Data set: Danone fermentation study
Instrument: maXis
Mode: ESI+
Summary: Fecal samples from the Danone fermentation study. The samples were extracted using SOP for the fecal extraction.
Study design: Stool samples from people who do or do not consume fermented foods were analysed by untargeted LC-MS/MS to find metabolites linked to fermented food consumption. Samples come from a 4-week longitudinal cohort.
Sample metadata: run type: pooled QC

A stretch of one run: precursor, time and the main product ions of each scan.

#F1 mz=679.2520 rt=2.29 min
275.119:4 337.103:53 338.111:12 365.136:100 366.139:49 367.146:4 511.524:7 552.878:5 606.687:4 676.646:5

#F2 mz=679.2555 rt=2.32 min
149.062:4 337.107:55 338.110:9 365.136:100 366.144:18 410.836:4 490.073:4 519.086:4 616.115:4 625.140:4

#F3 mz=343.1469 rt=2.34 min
105.033:16 149.063:3 163.075:100 164.080:16

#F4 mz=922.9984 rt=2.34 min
245.935:15 247.933:37 250.918:14 319.938:16 321.930:20 565.963:34 677.976:50 678.980:18 789.990:100 790.988:21

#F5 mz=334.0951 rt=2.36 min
105.035:17 134.955:5 149.059:100 150.063:14 182.884:4 215.019:4 285.077:5 294.077:4 302.058:4 312.915:3

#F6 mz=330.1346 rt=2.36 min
105.033:13 149.060:100 172.948:5 184.075:8 230.075:5 240.106:17 258.930:6 282.078:5 303.926:5 330.134:16

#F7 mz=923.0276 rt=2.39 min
245.935:20 247.934:26 250.909:19 321.935:16 341.938:15 453.949:17 565.958:31 677.971:69 789.990:100 790.997:15

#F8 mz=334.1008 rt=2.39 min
105.033:5 149.059:100 150.048:10 150.064:15 197.012:8 215.024:8 218.927:3 290.155:4 316.674:5 334.103:13

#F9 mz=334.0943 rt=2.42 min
105.033:18 149.060:100 150.063:16 208.989:4 233.069:3 235.088:3 294.884:4 316.116:4 334.096:26

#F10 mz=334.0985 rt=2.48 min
106.040:4 149.060:100 150.062:6 151.097:6 172.939:4 179.000:7 197.014:11 213.949:3 215.017:9 289.920:3

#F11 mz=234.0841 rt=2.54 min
105.032:100 106.037:52 156.013:59 196.011:48 197.017:69 198.922:50 202.982:48 210.935:83 215.026:72 216.055:57

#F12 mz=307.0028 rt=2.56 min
92.052:4 108.045:12 149.130:4 156.008:6 193.085:4 213.982:4 232.960:5 259.052:4 287.028:6 307.005:100

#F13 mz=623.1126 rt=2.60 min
156.013:8 216.952:5 270.898:5 285.019:7 337.105:100 338.103:33 371.088:5 377.003:5 430.870:5 620.943:5

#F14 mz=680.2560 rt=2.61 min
299.025:4 337.106:56 338.108:11 343.834:4 365.137:100 365.672:4 366.139:38 367.150:8 438.122:4 489.295:4

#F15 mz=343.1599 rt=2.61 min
105.035:11 133.980:5 149.052:3 163.038:13 163.075:100 164.081:10 169.998:3 252.939:4

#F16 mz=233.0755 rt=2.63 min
101.021:5 105.026:5 148.928:7 186.992:5 209.070:9 210.016:5 215.026:25 220.793:5 228.980:5 233.079:100

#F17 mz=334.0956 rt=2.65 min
105.035:11 149.060:100 150.062:11 151.098:5 285.002:5 334.095:15

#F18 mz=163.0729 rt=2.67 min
105.033:66 107.069:7 117.057:12 139.983:28 149.059:6 152.042:11 159.029:6 163.075:100

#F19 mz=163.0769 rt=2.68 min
98.990:12 105.036:71 107.067:6 136.084:5 149.044:8 149.059:7 150.990:9 160.065:9 163.076:100

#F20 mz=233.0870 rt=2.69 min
95.049:38 98.989:34 105.032:93 118.947:33 173.944:37 184.046:32 209.061:100 211.175:38 215.025:27 222.942:28

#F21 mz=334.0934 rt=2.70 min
105.034:10 149.059:100 150.067:13 151.067:6 158.954:4 227.206:4 255.928:4 283.241:4 289.057:4 325.363:4

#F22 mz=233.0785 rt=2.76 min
105.035:12 143.008:5 187.006:6 188.987:7 197.004:5 201.006:5 210.944:5 218.057:5 219.076:5 233.077:100

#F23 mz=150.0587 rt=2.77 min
105.034:100 106.037:12 147.037:13

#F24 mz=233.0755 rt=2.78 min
105.035:40 123.045:17 160.995:22 196.973:17 197.010:25 209.063:100 210.051:27 215.016:19 216.025:17 218.058:24

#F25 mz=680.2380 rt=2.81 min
199.017:4 234.095:4 337.037:3 337.106:41 338.115:8 339.116:4 365.135:100 366.142:19 488.978:4 599.910:4

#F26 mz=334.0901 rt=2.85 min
105.035:11 130.066:4 149.060:100 150.066:12 227.981:4 273.124:3 308.020:4

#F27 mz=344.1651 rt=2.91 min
105.032:25 163.075:100 164.077:15 281.701:4 284.116:4 342.405:3

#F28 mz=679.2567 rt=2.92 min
174.874:4 337.107:40 338.108:12 362.290:4 365.068:5 365.138:100 366.144:24 367.141:5 572.934:4 675.993:4

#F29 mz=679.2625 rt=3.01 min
249.083:3 252.230:4 336.990:4 337.105:35 338.107:12 365.137:100 366.144:23 575.468:3

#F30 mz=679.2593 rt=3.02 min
326.907:3 337.105:65 338.111:19 347.073:3 365.074:4 365.136:100 366.143:21 367.141:6 417.126:3 538.076:3

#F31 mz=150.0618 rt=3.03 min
77.030:8 80.992:16 90.906:11 105.014:9 105.035:100 106.037:11 106.957:14 122.018:15 132.000:9 150.064:71

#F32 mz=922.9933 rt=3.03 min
247.931:20 256.970:12 319.935:16 321.926:34 433.947:20 453.947:22 565.960:43 677.977:70 789.989:100 791.000:12

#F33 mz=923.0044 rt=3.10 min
229.923:13 245.936:10 247.932:10 299.928:9 319.931:8 321.929:16 565.957:18 677.975:50 789.991:63 923.015:100

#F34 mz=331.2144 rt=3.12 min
105.034:11 149.059:100 150.064:4

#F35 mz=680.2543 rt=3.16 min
267.052:4 337.104:57 338.103:10 365.137:100 366.138:24 367.154:4 368.146:4 410.951:4 555.451:4 599.088:4

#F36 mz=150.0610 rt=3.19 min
95.049:8 105.033:100 106.034:7 122.021:9 133.930:10 144.988:13 146.029:15 150.060:47

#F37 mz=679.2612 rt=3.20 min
337.104:61 338.106:11 343.888:4 364.811:5 365.138:100 366.137:36 493.119:5 493.215:5 641.298:4 648.993:5

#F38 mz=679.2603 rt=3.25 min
282.185:4 337.106:58 338.109:15 365.138:100 366.100:4 366.143:17 511.661:5 604.060:4 645.766:5 649.353:4

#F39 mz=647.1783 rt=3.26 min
333.063:100 334.067:40 335.063:17 336.063:3 337.106:87 338.109:12

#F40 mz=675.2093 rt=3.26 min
333.062:43 337.101:5 365.137:100 366.137:28 385.045:3

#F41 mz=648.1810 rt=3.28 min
333.063:100 334.065:22 335.061:38 336.061:6 337.105:82 338.107:20

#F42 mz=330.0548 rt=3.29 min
105.036:21 108.043:11 149.059:75 156.013:16 156.077:16 163.008:8 202.047:8 311.078:11 324.065:11 330.056:100

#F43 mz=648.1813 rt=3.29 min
333.063:82 334.067:17 335.062:21 336.061:3 337.105:100 338.109:16 339.110:3

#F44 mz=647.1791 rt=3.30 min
333.063:82 334.065:15 335.062:9 337.105:100 338.107:14

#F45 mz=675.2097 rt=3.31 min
229.161:4 331.056:5 333.063:36 334.066:6 337.104:27 365.137:100 366.146:11 533.427:4 607.609:4 661.029:4

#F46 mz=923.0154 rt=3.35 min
229.917:8 247.929:13 319.937:9 321.933:16 453.946:9 565.962:26 657.970:10 677.976:42 789.986:55 923.016:100

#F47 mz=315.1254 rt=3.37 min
105.034:8 149.060:100 150.063:13 156.076:3 313.076:10

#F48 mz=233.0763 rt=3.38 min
105.034:8 132.885:5 177.958:7 182.989:6 197.010:10 209.059:7 215.023:13 218.048:5 221.085:5 233.079:100

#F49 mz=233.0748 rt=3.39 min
105.029:81 154.092:44 177.130:29 193.016:31 197.005:57 209.054:45 215.028:100 216.026:41 218.080:32 221.073:44

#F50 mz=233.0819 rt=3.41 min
105.035:10 152.996:7 164.959:11 175.026:7 178.996:14 209.054:7 216.063:7 218.068:6 233.081:100

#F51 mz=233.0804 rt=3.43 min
86.096:6 105.033:14 133.081:7 169.078:7 178.960:9 184.059:6 197.013:7 198.020:6 218.067:7 233.080:100

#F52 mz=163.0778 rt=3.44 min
91.056:7 105.035:42 112.989:7 121.101:8 142.126:6 146.999:6 149.094:7 153.955:8 156.993:7 163.076:100

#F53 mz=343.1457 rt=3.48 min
105.032:19 153.973:3 163.075:100 164.079:13 213.028:4 222.954:3 251.921:4 252.981:3 298.068:10 316.080:5

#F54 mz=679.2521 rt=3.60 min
241.039:6 337.103:54 338.106:9 344.099:5 365.139:100 366.135:12 367.146:6 421.903:6 456.934:5 490.083:4

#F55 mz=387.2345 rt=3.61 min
135.104:8 162.992:6 179.036:7 225.046:7 251.123:8 273.913:6 296.113:7 315.248:12 346.945:9 387.236:100

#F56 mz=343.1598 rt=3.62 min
105.034:31 145.060:4 163.076:100 164.077:10 177.013:4 188.925:3 251.015:4 268.063:4 296.907:3 327.147:4

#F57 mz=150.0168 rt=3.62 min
103.055:10 105.033:100 106.040:27 121.943:11 123.115:15

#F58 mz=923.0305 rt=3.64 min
245.938:16 247.932:19 321.928:22 433.950:14 451.956:16 565.966:35 566.962:13 657.971:14 677.975:55 789.993:100

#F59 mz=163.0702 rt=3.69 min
78.043:12 95.008:12 105.034:100 119.001:17 122.019:11 137.059:16 145.053:18 145.102:13 149.057:15 151.103:12

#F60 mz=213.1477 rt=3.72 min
105.034:12 150.040:11 156.972:9 171.024:10 184.999:10 185.024:9 193.048:11 209.978:8 210.935:15 213.147:100

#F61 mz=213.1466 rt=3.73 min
129.930:7 143.995:9 150.062:23 151.081:6 153.030:6 169.987:7 175.025:8 190.010:7 201.079:6 213.147:100

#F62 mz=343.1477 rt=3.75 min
105.033:21 149.056:7 163.075:100 164.077:12 212.005:3 229.928:4 269.984:3 272.963:4

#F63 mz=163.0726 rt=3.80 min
79.022:7 84.961:6 105.033:56 119.054:10 121.097:7 134.979:9 137.041:9 149.066:13 163.076:100

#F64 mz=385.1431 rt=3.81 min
182.971:13 198.102:20 200.117:21 201.121:12 204.050:13 214.098:45 248.991:11 291.007:9 348.772:11 385.145:100

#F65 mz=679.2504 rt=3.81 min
262.111:4 265.060:4 274.266:4 337.108:44 338.894:4 365.136:100 366.142:18 410.823:4 525.967:4 553.932:4

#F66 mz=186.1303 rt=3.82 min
75.025:10 77.005:12 102.039:9 121.069:9 127.094:23 144.071:11 163.116:100 164.115:15 181.128:38 186.130:32

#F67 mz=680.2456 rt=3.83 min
143.125:3 214.948:3 337.104:52 338.103:12 365.137:100 366.140:13 367.159:4 400.812:3 464.859:4 581.646:3

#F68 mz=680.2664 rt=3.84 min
223.130:5 235.111:5 337.104:57 338.120:5 358.431:5 365.090:10 365.135:100 366.065:5 366.137:16 367.146:6

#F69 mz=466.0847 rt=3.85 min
144.062:8 156.076:28 243.091:12 262.948:11 310.072:20 324.040:13 356.116:9 403.798:9 463.369:9 466.081:100

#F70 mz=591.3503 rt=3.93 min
205.103:3 233.133:17 278.191:100 279.193:25

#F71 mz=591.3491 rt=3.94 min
117.070:3 155.087:6 218.105:3 233.134:11 278.189:100 279.193:32

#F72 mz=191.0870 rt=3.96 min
84.961:5 104.999:6 133.103:8 135.178:5 136.868:10 163.025:8 166.076:6 168.944:5 189.068:8 191.086:100

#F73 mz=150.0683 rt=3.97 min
85.075:10 97.989:9 105.033:100 106.038:11 119.956:9 122.019:18 137.053:20 150.064:32

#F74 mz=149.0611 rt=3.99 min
90.903:2 95.051:2 105.034:13 106.035:3 146.032:2 149.059:100

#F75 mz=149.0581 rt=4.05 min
80.993:2 105.033:12 136.930:2 149.060:100

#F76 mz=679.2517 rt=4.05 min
308.889:5 337.103:49 338.106:10 365.136:100 366.140:21 367.141:5 466.983:4 484.302:6 570.921:5 597.865:4

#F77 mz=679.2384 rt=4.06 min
105.036:7 321.071:5 337.102:47 338.113:8 339.108:5 365.138:100 366.143:19 417.078:5 494.528:7 572.807:6

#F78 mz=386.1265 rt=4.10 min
125.067:10 156.011:15 229.107:25 230.111:23 231.116:23 280.042:11 289.025:10 325.036:10 339.082:10 386.129:100

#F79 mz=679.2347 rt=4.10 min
337.103:64 338.102:18 365.065:6 365.137:100 365.848:5 366.097:9 366.137:34 367.149:7 480.721:5 599.010:6

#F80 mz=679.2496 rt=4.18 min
115.980:5 231.999:5 241.154:6 337.060:8 337.104:54 365.136:100 366.140:28 370.804:5 418.158:5 429.007:5

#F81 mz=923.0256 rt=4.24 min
245.934:7 247.931:19 321.926:11 433.940:9 453.949:7 565.962:18 677.975:50 678.966:10 789.988:50 923.012:100

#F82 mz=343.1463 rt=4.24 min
79.053:3 104.986:3 105.034:20 163.047:3 163.076:100 164.079:16 180.006:3

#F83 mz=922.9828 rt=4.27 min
229.924:15 247.935:34 321.930:18 431.952:18 451.954:13 453.947:17 565.961:20 677.976:62 789.993:100 790.997:15

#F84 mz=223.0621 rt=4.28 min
97.991:16 105.034:20 138.976:15 150.033:19 162.935:15 200.973:26 208.052:16 216.029:21 219.994:21 223.060:100

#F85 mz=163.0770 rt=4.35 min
105.034:49 117.057:10 144.987:8 145.067:7 163.074:100

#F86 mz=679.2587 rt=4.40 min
111.006:5 337.104:67 338.098:6 358.881:6 365.135:100 366.094:7 366.142:30 409.095:6 449.456:5 661.782:6

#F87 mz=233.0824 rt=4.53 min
105.034:27 106.035:6 160.957:8 189.088:6 197.017:8 200.033:9 215.026:6 218.072:14 230.086:6 233.079:100

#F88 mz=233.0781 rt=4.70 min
131.007:10 161.998:11 170.941:7 209.064:9 213.973:16 215.022:15 225.978:10 228.967:5 233.078:100

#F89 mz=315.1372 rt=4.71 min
105.033:12 149.032:3 149.060:100 150.063:11

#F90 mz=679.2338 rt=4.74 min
276.972:5 337.107:56 338.107:26 365.135:100 365.192:5 366.141:7 384.443:6 395.233:7 435.067:5 513.986:7

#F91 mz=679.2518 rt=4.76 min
337.102:81 338.125:9 353.884:6 365.135:100 366.132:13 367.144:13 480.845:6 488.981:6 531.187:6 563.027:9

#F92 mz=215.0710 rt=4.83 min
150.809:28 154.067:26 184.113:63 190.048:45 195.061:31 199.154:53 206.064:70 212.111:71 213.069:55 215.068:100

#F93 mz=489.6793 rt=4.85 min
184.112:8 268.097:48 269.100:9 298.075:10 316.086:17 328.103:18 333.114:19 334.097:16 342.118:53 489.679:100

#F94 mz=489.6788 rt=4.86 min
212.107:9 268.097:52 269.101:10 298.076:12 316.086:19 328.103:19 333.114:19 334.097:17 342.118:51 489.679:100

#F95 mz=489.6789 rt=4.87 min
184.112:8 268.097:45 269.101:9 298.075:9 316.086:18 328.102:20 333.114:19 334.097:16 342.118:57 489.679:100

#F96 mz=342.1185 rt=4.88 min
105.033:17 163.074:100 184.111:17 268.098:41 269.102:12 314.090:14 328.104:9 333.118:30 334.095:20 342.118:94

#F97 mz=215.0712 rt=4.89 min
131.034:14 156.141:12 184.112:93 204.063:36 206.053:24 206.085:11 212.106:58 213.057:13 213.111:21 215.074:100

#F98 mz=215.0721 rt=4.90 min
116.007:5 129.987:5 184.114:17 190.048:5 204.061:7 206.066:7 210.048:5 212.107:6 213.065:6 215.071:100

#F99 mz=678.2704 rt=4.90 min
336.122:100 337.125:23 365.136:17

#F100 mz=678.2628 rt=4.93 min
308.089:5 336.070:6 336.122:100 337.028:4 337.123:25 338.122:9 365.138:27 366.148:8 367.141:4 479.037:3

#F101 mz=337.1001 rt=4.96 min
308.084:100

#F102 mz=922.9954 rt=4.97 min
247.932:22 319.930:15 321.931:17 433.945:14 453.948:16 543.958:16 565.968:45 677.977:48 678.973:15 789.991:100

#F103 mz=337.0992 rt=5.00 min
336.020:1 336.121:42 336.254:1 337.033:1 337.106:100 337.234:1

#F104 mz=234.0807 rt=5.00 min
86.094:70 99.984:100 160.989:67 186.961:70 192.968:79 197.011:88 208.995:73 210.903:85 217.107:70 230.063:67

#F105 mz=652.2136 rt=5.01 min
336.121:43 337.105:100 338.107:20

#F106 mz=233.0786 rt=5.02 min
105.028:4 106.040:4 168.937:4 179.001:4 192.037:10 197.011:4 212.956:6 215.022:11 223.967:6 233.078:100

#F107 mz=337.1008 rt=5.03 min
308.087:1 335.229:1 337.105:100

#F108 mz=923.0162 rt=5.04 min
245.937:12 247.934:15 250.914:8 321.932:11 339.940:9 453.952:8 565.964:17 677.974:30 789.993:57 923.013:100

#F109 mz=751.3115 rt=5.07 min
268.971:5 337.108:8 338.100:7 437.196:100 438.197:28 439.192:8 445.508:7 505.027:6 545.990:6 567.820:5

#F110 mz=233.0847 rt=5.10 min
81.071:46 105.035:63 165.995:100 166.930:71 175.114:89 184.131:57 190.116:83 201.053:57 202.084:57 215.022:46

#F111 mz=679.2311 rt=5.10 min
145.104:5 292.876:6 337.104:73 338.114:8 348.884:5 363.314:5 365.137:100 366.140:35 479.046:7 622.860:5

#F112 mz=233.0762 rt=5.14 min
91.053:31 105.032:100 106.035:47 132.916:41 178.994:30 209.072:32 210.949:35 215.017:28 215.123:35

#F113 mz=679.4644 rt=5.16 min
336.121:10 336.753:8 337.104:41 338.108:12 339.109:9 354.858:8 365.137:100 366.138:42 519.463:13 679.460:33

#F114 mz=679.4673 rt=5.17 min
169.024:3 316.383:3 336.130:6 337.109:45 338.116:8 365.135:100 366.142:12 582.272:3 637.550:3 679.463:38

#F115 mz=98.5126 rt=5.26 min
87.006:33 90.947:24 96.010:100

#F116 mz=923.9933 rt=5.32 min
565.964:4 677.976:7 789.991:11 922.010:100 924.006:3

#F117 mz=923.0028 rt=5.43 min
247.932:12 250.911:7 319.938:9 321.923:8 565.959:16 657.966:13 677.975:49 789.992:41 790.988:10 923.011:100

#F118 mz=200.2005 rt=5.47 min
88.079:5 114.961:5 128.945:8 155.976:6 175.989:5 176.976:11 180.958:5 181.049:4 185.022:7 200.203:100
